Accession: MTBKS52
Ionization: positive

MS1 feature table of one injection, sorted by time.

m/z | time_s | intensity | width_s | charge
113.016 | 794 | 3.6e1 | 47 | -
245.883 | 794 | 1.5e1 | 4 | -
570.470 | 794 | 1.0e1 | 5 | -
223.994 | 795 | 4.8e1 | 5 | -
140.995 | 796 | 4.9e1 | 38 | -
143.958 | 797 | 6.1e1 | 10 | -
154.972 | 797 | 4.5e1 | 4 | -
182.964 | 797 | 6.6e1 | 7 | -
125.963 | 798 | 1.7e1 | 6 | -
297.240 | 798 | 1.3e1 | 4 | -
223.989 | 798 | 4.7e1 | 9 | -
284.911 | 798 | 2.0e1 | 4 | -
138.974 | 798 | 1.8e1 | 4 | -
531.397 | 798 | 1.2e1 | 4 | -
114.073 | 800 | 1.0e1 | 4 | -
128.949 | 800 | 1.5e1 | 5 | -
142.989 | 801 | 2.7e1 | 12 | -
115.963 | 801 | 3.9e1 | 7 | -
185.986 | 801 | 1.1e1 | 7 | -
286.898 | 801 | 1.1e1 | 5 | -
130.962 | 801 | 1.1e1 | 8 | -
101.507 | 801 | 1.0e1 | 7 | -
145.955 | 802 | 2.6e1 | 5 | -
243.881 | 802 | 3.8e1 | 8 | -
149.981 | 802 | 1.2e1 | 3 | -
155.970 | 802 | 1.1e1 | 7 | -
158.965 | 803 | 4.4e1 | 5 | -
241.887 | 803 | 3.4e1 | 3 | -
140.950 | 803 | 2.1e1 | 6 | -
117.959 | 803 | 2.0e1 | 8 | -
113.965 | 804 | 3.7e1 | 14 | -
196.000 | 804 | 1.4e1 | 3 | -
165.984 | 805 | 2.7e1 | 4 | -
156.981 | 805 | 1.3e1 | 6 | -
137.965 | 805 | 2.3e1 | 9 | -
101.504 | 806 | 1.2e1 | 6 | -
256.910 | 806 | 1.5e1 | 5 | -
125.963 | 807 | 1.8e1 | 6 | -
140.996 | 807 | 4.6e1 | 9 | -
154.969 | 808 | 4.3e1 | 22 | -
142.989 | 808 | 2.4e1 | 4 | -
100.011 | 808 | 2.3e1 | 18 | -
186.979 | 809 | 3.9e1 | 3 | -
140.957 | 809 | 2.3e1 | 10 | -
443.328 | 809 | 2.2e1 | 6 | -
144.984 | 809 | 1.8e1 | 4 | -
128.951 | 809 | 1.8e1 | 7 | -
522.494 | 810 | 1.1e1 | 5 | -
223.988 | 811 | 5.0e1 | 3 | -
245.885 | 811 | 1.5e1 | 8 | -
108.966 | 811 | 1.3e1 | 3 | -
114.016 | 811 | 1.0e1 | 8 | -
538.540 | 812 | 1.0e1 | 7 | -
113.963 | 813 | 3.4e1 | 23 | -
125.971 | 813 | 1.6e1 | 9 | -
158.962 | 813 | 3.9e1 | 13 | -
245.878 | 813 | 1.7e1 | 4 | -
293.886 | 813 | 1.0e1 | 6 | -
141.957 | 814 | 5.3e1 | 18 | -
100.013 | 814 | 2.2e1 | 5 | -
260.879 | 814 | 1.1e1 | 3 | -
101.504 | 815 | 1.2e1 | 7 | -
100.954 | 815 | 1.1e1 | 3 | -
241.885 | 817 | 3.7e1 | 9 | -
539.188 | 817 | 3.6e1 | 7 | 1
443.329 | 817 | 2.3e1 | 4 | -
450.404 | 817 | 1.0e1 | 11 | -
165.984 | 817 | 2.6e1 | 7 | -
178.986 | 817 | 1.2e1 | 4 | -
337.273 | 818 | 1.5e1 | 4 | -
578.181 | 818 | 1.1e1 | 4 | -
149.979 | 818 | 1.1e1 | 6 | -
128.948 | 818 | 1.2e1 | 4 | -
108.023 | 818 | 9.7e0 | 7 | -
243.885 | 819 | 4.0e1 | 12 | -
158.966 | 819 | 3.3e1 | 8 | -
137.965 | 819 | 2.3e1 | 7 | -
537.190 | 819 | 1.6e1 | 5 | -
117.969 | 819 | 1.1e1 | 4 | -
113.015 | 820 | 3.4e1 | 22 | -
270.095 | 820 | 2.2e1 | 3 | -
284.908 | 820 | 2.1e1 | 4 | -
538.528 | 820 | 1.2e1 | 6 | -
438.389 | 820 | 1.2e1 | 5 | -
447.249 | 821 | 4.7e1 | 7 | -
140.954 | 821 | 2.2e1 | 13 | -
245.877 | 821 | 1.9e1 | 5 | -
186.977 | 822 | 5.0e1 | 9 | -
140.995 | 822 | 4.9e1 | 16 | -
141.984 | 822 | 4.2e1 | 5 | -
483.273 | 822 | 2.1e1 | 14 | -
114.019 | 822 | 1.3e1 | 9 | -
101.509 | 823 | 1.7e1 | 3 | -
505.249 | 823 | 6.2e1 | 10 | -
125.970 | 823 | 1.8e1 | 11 | -
144.983 | 823 | 1.7e1 | 14 | -
539.198 | 824 | 3.6e1 | 6 | -
101.008 | 824 | 1.5e1 | 11 | -
302.973 | 825 | 1.5e1 | 3 | -
149.986 | 826 | 1.0e1 | 2 | -
117.964 | 827 | 1.2e1 | 6 | -
145.956 | 827 | 3.9e1 | 28 | -
158.961 | 827 | 2.4e1 | 3 | -
128.953 | 827 | 1.4e1 | 3 | -
112.113 | 828 | 1.2e1 | 4 | -
505.255 | 828 | 6.3e1 | 3 | -
115.966 | 828 | 3.6e1 | 19 | -
312.256 | 828 | 3.4e1 | 5 | -
165.987 | 828 | 2.6e1 | 5 | -
541.174 | 829 | 1.4e1 | 4 | -
452.424 | 829 | 1.3e1 | 6 | -
223.985 | 829 | 5.6e1 | 6 | -
101.072 | 829 | 3.4e1 | 33 | -
241.884 | 830 | 3.6e1 | 4 | -
245.878 | 830 | 2.3e1 | 5 | -
178.990 | 830 | 1.7e1 | 11 | -
465.262 | 830 | 5.8e1 | 24 | -
167.984 | 830 | 1.2e1 | 4 | -
138.979 | 831 | 2.1e1 | 5 | -
140.952 | 831 | 1.9e1 | 13 | -
539.187 | 831 | 3.9e1 | 14 | -
537.183 | 831 | 1.7e1 | 4 | -
144.984 | 832 | 2.1e1 | 8 | -
100.011 | 832 | 2.1e1 | 23 | -
195.999 | 832 | 1.2e1 | 6 | -
284.909 | 832 | 2.0e1 | 8 | -
186.976 | 833 | 4.9e1 | 12 | -
482.398 | 833 | 1.0e1 | 4 | -
466.431 | 834 | 1.7e1 | 4 | -
302.982 | 834 | 1.6e1 | 4 | -
550.533 | 834 | 1.5e1 | 8 | -
178.995 | 834 | 1.5e1 | 4 | -
114.067 | 834 | 9.3e0 | 4 | -
101.006 | 834 | 1.1e1 | 4 | -
137.966 | 835 | 1.9e1 | 10 | -
575.385 | 835 | 1.0e1 | 5 | -
707.473 | 835 | 9.9e0 | 12 | -
154.969 | 835 | 4.2e1 | 14 | -
447.257 | 835 | 3.2e1 | 4 | -
158.964 | 835 | 3.1e1 | 9 | -
271.093 | 835 | 1.0e1 | 5 | -
606.597 | 836 | 1.4e1 | 6 | -
616.592 | 836 | 1.0e1 | 5 | -
243.884 | 836 | 4.2e1 | 11 | -
312.259 | 836 | 2.9e1 | 5 | -
108.960 | 836 | 1.5e1 | 4 | -
313.910 | 836 | 1.4e1 | 2 | -
588.557 | 836 | 1.1e1 | 3 | -
506.253 | 837 | 1.8e1 | 6 | -
258.901 | 837 | 1.0e1 | 4 | -
746.557 | 837 | 1.0e1 | 4 | -
112.517 | 837 | 4.1e1 | 58 | -
142.992 | 838 | 2.8e1 | 6 | -
114.013 | 838 | 1.3e1 | 7 | -
522.504 | 838 | 1.0e1 | 8 | -
284.912 | 838 | 1.6e1 | 4 | -
241.890 | 839 | 2.8e1 | 7 | -
548.500 | 839 | 1.1e1 | 4 | -
539.175 | 840 | 2.6e1 | 4 | -
256.918 | 840 | 1.7e1 | 3 | -
492.475 | 840 | 1.0e1 | 5 | -
443.337 | 840 | 2.0e1 | 3 | -
590.556 | 840 | 1.4e1 | 7 | -
622.627 | 840 | 1.1e1 | 6 | -
140.996 | 841 | 5.6e1 | 13 | -
619.419 | 841 | 1.7e1 | 10 | -
115.962 | 841 | 2.9e1 | 7 | -
524.522 | 841 | 1.3e1 | 3 | -
480.469 | 841 | 1.0e1 | 4 | -
101.507 | 842 | 1.9e1 | 4 | -
101.010 | 842 | 1.4e1 | 3 | -
476.423 | 842 | 1.0e1 | 4 | -
126.969 | 842 | 1.3e1 | 8 | -
156.979 | 842 | 1.2e1 | 3 | -
223.991 | 843 | 5.2e1 | 4 | -
243.885 | 843 | 4.9e1 | 7 | -
580.575 | 843 | 1.3e1 | 5 | -
488.423 | 843 | 1.2e1 | 3 | -
602.563 | 843 | 1.0e1 | 5 | -
620.601 | 843 | 1.4e1 | 5 | -
526.552 | 843 | 1.2e1 | 7 | -
596.592 | 844 | 1.3e1 | 5 | -
609.617 | 844 | 1.0e1 | 6 | -
113.967 | 844 | 2.6e1 | 11 | -
576.559 | 844 | 1.5e1 | 4 | -
293.890 | 844 | 1.0e1 | 5 | -
530.457 | 844 | 1.0e1 | 5 | -
113.016 | 845 | 4.5e1 | 37 | -
110.020 | 845 | 2.9e1 | 3 | -
125.969 | 845 | 1.4e1 | 13 | -
158.965 | 845 | 3.4e1 | 5 | -
245.884 | 845 | 2.4e1 | 6 | -
100.009 | 845 | 2.2e1 | 4 | -
452.422 | 845 | 1.8e1 | 10 | -
564.538 | 846 | 1.4e1 | 4 | -
648.637 | 846 | 1.3e1 | 4 | -
286.906 | 846 | 1.1e1 | 5 | -
482.476 | 846 | 9.5e0 | 6 | -
241.887 | 846 | 2.8e1 | 7 | -
536.507 | 846 | 1.4e1 | 4 | -
178.988 | 846 | 1.4e1 | 5 | -
256.908 | 847 | 1.7e1 | 3 | -
480.460 | 847 | 1.6e1 | 4 | -
494.475 | 847 | 1.3e1 | 5 | -
454.436 | 847 | 1.1e1 | 8 | -
113.013 | 847 | 3.3e1 | 6 | -
145.954 | 847 | 2.8e1 | 4 | -
438.391 | 847 | 1.9e1 | 4 | -
554.571 | 847 | 1.6e1 | 4 | -
606.584 | 847 | 1.3e1 | 3 | -
356.288 | 847 | 1.2e1 | 6 | -
399.308 | 849 | 2.6e1 | 19 | -
355.286 | 849 | 2.0e1 | 5 | -
156.989 | 849 | 1.5e1 | 5 | -
452.415 | 849 | 1.4e1 | 4 | -
592.566 | 849 | 1.3e1 | 4 | -
575.399 | 849 | 1.2e1 | 4 | -
243.883 | 849 | 4.4e1 | 4 | -
137.966 | 849 | 1.9e1 | 9 | -
464.434 | 849 | 1.4e1 | 4 | -
508.481 | 849 | 1.2e1 | 4 | -
186.983 | 850 | 5.2e1 | 5 | -
125.970 | 850 | 1.5e1 | 4 | -
502.446 | 850 | 1.0e1 | 3 | -
158.968 | 850 | 2.5e1 | 9 | -
142.990 | 851 | 2.8e1 | 11 | -
466.432 | 851 | 2.4e1 | 5 | -
550.531 | 851 | 2.2e1 | 4 | -
602.559 | 851 | 1.4e1 | 4 | -
534.507 | 851 | 1.4e1 | 3 | -
115.965 | 851 | 3.4e1 | 32 | -
531.380 | 851 | 1.8e1 | 5 | -
606.593 | 851 | 1.4e1 | 6 | -
548.504 | 851 | 1.3e1 | 4 | -
560.529 | 851 | 1.0e1 | 5 | -
256.918 | 852 | 2.2e1 | 7 | -
167.988 | 852 | 1.1e1 | 6 | -
284.908 | 852 | 1.9e1 | 6 | -
101.509 | 852 | 1.3e1 | 6 | -
113.965 | 853 | 3.0e1 | 11 | -
487.356 | 853 | 2.8e1 | 4 | -
566.556 | 853 | 1.6e1 | 6 | -
494.471 | 853 | 1.7e1 | 3 | 3
243.889 | 854 | 4.8e1 | 3 | -
399.314 | 854 | 2.8e1 | 3 | -
464.420 | 854 | 1.8e1 | 7 | -
506.471 | 854 | 1.7e1 | 7 | -
114.013 | 854 | 1.4e1 | 10 | -
660.639 | 854 | 1.4e1 | 4 | -
453.788 | 854 | 2.7e1 | 5 | -
608.611 | 854 | 1.5e1 | 3 | -
510.502 | 854 | 1.5e1 | 3 | -
101.962 | 855 | 1.1e1 | 6 | -
144.984 | 855 | 2.0e1 | 16 | -
576.532 | 855 | 1.8e1 | 5 | -
582.593 | 855 | 1.5e1 | 5 | -
674.660 | 855 | 1.3e1 | 8 | -
465.409 | 857 | 2.0e1 | 5 | -
526.527 | 857 | 1.7e1 | 4 | -
663.466 | 857 | 1.1e1 | 4 | -
457.352 | 857 | 1.0e1 | 3 | -
480.452 | 857 | 2.3e1 | 6 | -
195.990 | 857 | 1.4e1 | 4 | -
453.775 | 857 | 1.2e1 | 8 | -
258.898 | 858 | 1.0e1 | 2 | -
494.480 | 858 | 2.4e1 | 7 | -
442.441 | 858 | 1.4e1 | 4 | -
565.560 | 858 | 1.1e1 | 7 | -
531.394 | 859 | 2.8e1 | 7 | -
578.560 | 859 | 2.5e1 | 8 | -
100.013 | 859 | 2.2e1 | 3 | -
580.574 | 859 | 1.9e1 | 6 | -
570.471 | 859 | 1.5e1 | 4 | -
156.989 | 859 | 1.3e1 | 4 | -
101.967 | 859 | 1.0e1 | 3 | -
100.009 | 860 | 2.2e1 | 6 | -
158.964 | 860 | 2.2e1 | 15 | -
546.502 | 860 | 1.2e1 | 8 | -
537.513 | 860 | 1.1e1 | 6 | -
568.573 | 861 | 1.5e1 | 5 | -
224.994 | 861 | 1.3e1 | 8 | -
467.444 | 861 | 1.1e1 | 4 | -
109.523 | 861 | 9.2e0 | 5 | -
487.366 | 861 | 3.4e1 | 8 | -
554.553 | 861 | 2.7e1 | 3 | -
154.964 | 861 | 2.1e1 | 8 | -
518.470 | 861 | 1.3e1 | 6 | -
566.572 | 862 | 2.0e1 | 6 | -
223.989 | 862 | 6.2e1 | 14 | -
504.452 | 862 | 2.1e1 | 11 | -
577.549 | 862 | 1.1e1 | 4 | -
443.334 | 863 | 3.7e1 | 16 | -
606.583 | 863 | 2.0e1 | 4 | -
596.605 | 863 | 1.7e1 | 6 | -
464.428 | 863 | 1.4e1 | 10 | -
490.431 | 863 | 1.2e1 | 3 | -
186.979 | 863 | 4.8e1 | 6 | -
520.476 | 863 | 2.0e1 | 3 | -
178.991 | 863 | 1.3e1 | 5 | -
648.641 | 863 | 1.3e1 | 9 | -
100.960 | 863 | 1.0e1 | 5 | -
100.013 | 864 | 2.3e1 | 5 | -
468.456 | 864 | 1.7e1 | 4 | -
536.522 | 865 | 1.9e1 | 5 | -
313.908 | 865 | 1.4e1 | 5 | -
648.628 | 866 | 1.8e1 | 4 | -
244.884 | 866 | 1.5e1 | 5 | -
156.987 | 866 | 1.2e1 | 4 | -
525.508 | 866 | 1.0e1 | 4 | -
399.310 | 866 | 3.7e1 | 8 | -
241.887 | 866 | 3.0e1 | 4 | -
564.538 | 867 | 2.2e1 | 11 | -
493.455 | 867 | 1.2e1 | 8 | -
145.952 | 867 | 3.1e1 | 5 | -
355.282 | 867 | 2.4e1 | 6 | -
140.958 | 867 | 1.4e1 | 5 | -
602.573 | 867 | 1.2e1 | 4 | -
583.619 | 867 | 1.1e1 | 3 | -
113.966 | 868 | 2.1e1 | 7 | -
137.969 | 868 | 1.9e1 | 8 | -
101.509 | 868 | 1.3e1 | 10 | -
440.415 | 868 | 1.3e1 | 4 | -
115.966 | 868 | 3.2e1 | 5 | -
284.910 | 868 | 2.6e1 | 10 | -
604.579 | 868 | 2.4e1 | 4 | -
144.982 | 868 | 2.1e1 | 5 | -
582.602 | 868 | 2.0e1 | 5 | -
142.993 | 869 | 2.8e1 | 5 | -
590.558 | 869 | 2.5e1 | 6 | -
608.601 | 869 | 2.0e1 | 7 | -
614.565 | 869 | 1.9e1 | 4 | -
638.652 | 869 | 1.4e1 | 5 | -
245.881 | 869 | 2.9e1 | 10 | -
178.991 | 869 | 1.8e1 | 7 | -
367.181 | 870 | 1.4e1 | 5 | -
167.984 | 870 | 9.8e0 | 6 | -
564.548 | 870 | 2.7e1 | 11 | -
508.478 | 870 | 2.4e1 | 11 | -
568.601 | 870 | 1.6e1 | 4 | -
572.516 | 871 | 1.3e1 | 5 | -
581.579 | 871 | 1.3e1 | 3 | -
628.594 | 871 | 1.3e1 | 5 | -
649.651 | 871 | 1.0e1 | 5 | -
606.598 | 871 | 2.9e1 | 5 | -
146.977 | 871 | 1.8e1 | 3 | -
498.502 | 871 | 1.4e1 | 4 | -
115.964 | 872 | 3.1e1 | 12 | -
540.542 | 872 | 2.4e1 | 6 | -
548.525 | 872 | 2.3e1 | 5 | -
539.545 | 872 | 1.4e1 | 5 | -
224.993 | 872 | 1.1e1 | 5 | -
556.592 | 872 | 1.1e1 | 3 | -
142.991 | 872 | 2.5e1 | 7 | -
560.517 | 872 | 1.8e1 | 6 | -
586.531 | 872 | 1.4e1 | 7 | -
603.561 | 872 | 1.2e1 | 5 | -
101.506 | 872 | 1.2e1 | 7 | -
608.615 | 873 | 3.1e1 | 6 | -
562.521 | 873 | 2.4e1 | 3 | -
100.015 | 873 | 2.3e1 | 7 | -
634.617 | 874 | 1.8e1 | 3 | -
664.645 | 874 | 1.3e1 | 5 | -
516.439 | 874 | 1.0e1 | 4 | -
186.981 | 874 | 4.7e1 | 12 | -
478.435 | 875 | 2.1e1 | 3 | -
560.503 | 875 | 1.9e1 | 3 | -
616.580 | 875 | 1.6e1 | 9 | -
243.887 | 875 | 6.4e1 | 18 | -
452.417 | 875 | 2.2e1 | 5 | -
632.610 | 875 | 1.8e1 | 9 | -
566.571 | 876 | 2.9e1 | 8 | -
284.910 | 876 | 2.5e1 | 9 | -
630.602 | 876 | 1.5e1 | 5 | -
595.587 | 876 | 1.1e1 | 4 | -
522.504 | 876 | 2.5e1 | 10 | -
526.538 | 876 | 2.0e1 | 12 | -
443.330 | 876 | 1.9e1 | 4 | -
642.586 | 876 | 1.3e1 | 4 | -
144.987 | 877 | 2.1e1 | 3 | -
456.450 | 877 | 1.7e1 | 4 | -
256.920 | 877 | 1.5e1 | 7 | -
535.499 | 877 | 1.5e1 | 8 | -
594.603 | 877 | 3.0e1 | 5 | -
154.973 | 877 | 2.4e1 | 6 | -
165.990 | 877 | 2.2e1 | 7 | -
556.579 | 877 | 1.4e1 | 4 | -
479.443 | 877 | 1.2e1 | 5 | -
114.069 | 877 | 1.1e1 | 7 | -
580.577 | 878 | 3.1e1 | 6 | -
465.258 | 878 | 2.8e1 | 6 | -
546.501 | 878 | 2.1e1 | 3 | -
553.543 | 878 | 1.3e1 | 4 | -
506.267 | 878 | 1.3e1 | 4 | -
113.014 | 878 | 3.1e1 | 2 | -
544.506 | 878 | 2.1e1 | 5 | -
137.965 | 878 | 1.9e1 | 7 | -
466.268 | 878 | 1.5e1 | 5 | -
100.958 | 878 | 1.0e1 | 7 | -
140.998 | 879 | 4.6e1 | 4 | -
256.266 | 879 | 3.3e1 | 5 | -
